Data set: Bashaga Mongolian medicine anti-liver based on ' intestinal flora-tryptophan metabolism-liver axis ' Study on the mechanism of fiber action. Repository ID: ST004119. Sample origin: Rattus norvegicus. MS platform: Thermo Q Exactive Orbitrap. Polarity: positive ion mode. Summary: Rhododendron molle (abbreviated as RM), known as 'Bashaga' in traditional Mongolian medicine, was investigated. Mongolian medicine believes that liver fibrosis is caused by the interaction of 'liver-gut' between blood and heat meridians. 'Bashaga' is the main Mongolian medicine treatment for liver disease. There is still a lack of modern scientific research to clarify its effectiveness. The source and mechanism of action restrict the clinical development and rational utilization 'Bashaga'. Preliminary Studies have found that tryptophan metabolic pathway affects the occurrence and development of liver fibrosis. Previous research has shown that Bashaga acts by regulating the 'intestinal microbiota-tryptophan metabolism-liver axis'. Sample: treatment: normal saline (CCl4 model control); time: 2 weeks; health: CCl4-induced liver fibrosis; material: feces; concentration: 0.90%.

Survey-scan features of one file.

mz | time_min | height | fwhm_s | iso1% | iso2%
411.3621 | 12.50 | 3.5e5 | 9 | - | -
530.8127 | 12.50 | 3.0e5 | 23 | - | -
359.1677 | 12.50 | 2.6e5 | 36 | - | -
765.5338 | 12.50 | 2.1e5 | 19 | - | -
112.0510 | 12.53 | 1.9e6 | 13 | - | -
125.0841 | 12.53 | 1.2e6 | 11 | - | -
862.6835 | 12.53 | 6.8e5 | 11 | 49 | -
138.0664 | 12.53 | 6.0e5 | 9 | - | -
439.3190 | 12.53 | 5.8e5 | 9 | - | -
462.4632 | 12.53 | 5.7e5 | 28 | - | -
857.5976 | 12.53 | 4.2e5 | 15 | - | -
402.3493 | 12.53 | 4.2e5 | 9 | - | -
854.8701 | 12.53 | 4.0e5 | 15 | - | -
113.0714 | 12.53 | 3.0e5 | 11 | - | -
443.2984 | 12.53 | 2.2e5 | 49 | - | -
153.0111 | 12.53 | 2.0e5 | 17 | - | -
457.3499 | 12.53 | 2.0e5 | 30 | - | -
572.3646 | 12.53 | 1.7e5 | 43 | - | -
148.0870 | 12.53 | 1.7e5 | 15 | - | -
101.0715 | 12.60 | 5.2e5 | 13 | - | -
200.2079 | 12.60 | 2.9e5 | 43 | - | -
330.1604 | 12.60 | 1.1e5 | 17 | - | -
369.3517 | 12.64 | 1.7e6 | 15 | 28 | -
192.9445 | 12.64 | 1.4e6 | 77 | - | -
367.3361 | 12.64 | 6.0e5 | 13 | - | -
325.9372 | 12.64 | 3.4e5 | 30 | - | -
615.7893 | 12.64 | 3.0e5 | 11 | - | -
137.0251 | 12.64 | 2.3e5 | 19 | - | -
210.9979 | 12.64 | 2.3e5 | 53 | - | -
202.2382 | 12.64 | 1.8e5 | 64 | - | -
360.8572 | 12.68 | 4.2e5 | 41 | - | -
777.5764 | 12.68 | 2.7e5 | 13 | - | -
200.2581 | 12.68 | 2.2e5 | 17 | - | -
358.2954 | 12.68 | 1.6e5 | 15 | - | -
821.6020 | 12.68 | 1.5e5 | 30 | - | -
585.2699 | 12.71 | 1.3e6 | 9 | - | -
447.3835 | 12.71 | 2.8e5 | 9 | - | -
435.3238 | 12.75 | 9.4e5 | 9 | - | -
568.4264 | 12.75 | 7.6e5 | 11 | - | -
413.3413 | 12.75 | 4.6e5 | 9 | - | -
567.4200 | 12.75 | 4.5e5 | 13 | - | -
855.3713 | 12.78 | 6.8e5 | 24 | - | -
776.2325 | 12.78 | 3.5e5 | 9 | - | -
605.4753 | 12.78 | 3.5e5 | 9 | - | -
570.5452 | 12.78 | 2.9e5 | 13 | - | -
606.4281 | 12.78 | 1.5e5 | 24 | - | -
250.2015 | 12.82 | 1.4e5 | 26 | - | -
415.3571 | 12.85 | 1.7e6 | 11 | - | -
399.3622 | 12.85 | 8.0e5 | 11 | - | -
393.3151 | 12.89 | 1.1e6 | 9 | - | -
394.3180 | 12.89 | 5.2e5 | 11 | - | -
284.2948 | 12.89 | 4.4e5 | 6 | - | -
722.5803 | 12.89 | 3.6e5 | 17 | - | -
639.4590 | 12.89 | 2.2e5 | 11 | - | -
409.3101 | 12.93 | 1.2e6 | 9 | - | -
856.6088 | 12.93 | 7.4e5 | 13 | - | -
547.2726 | 12.93 | 6.3e5 | 47 | - | -
675.3195 | 12.93 | 3.7e5 | 15 | - | -
328.9194 | 12.93 | 2.4e5 | 9 | - | -
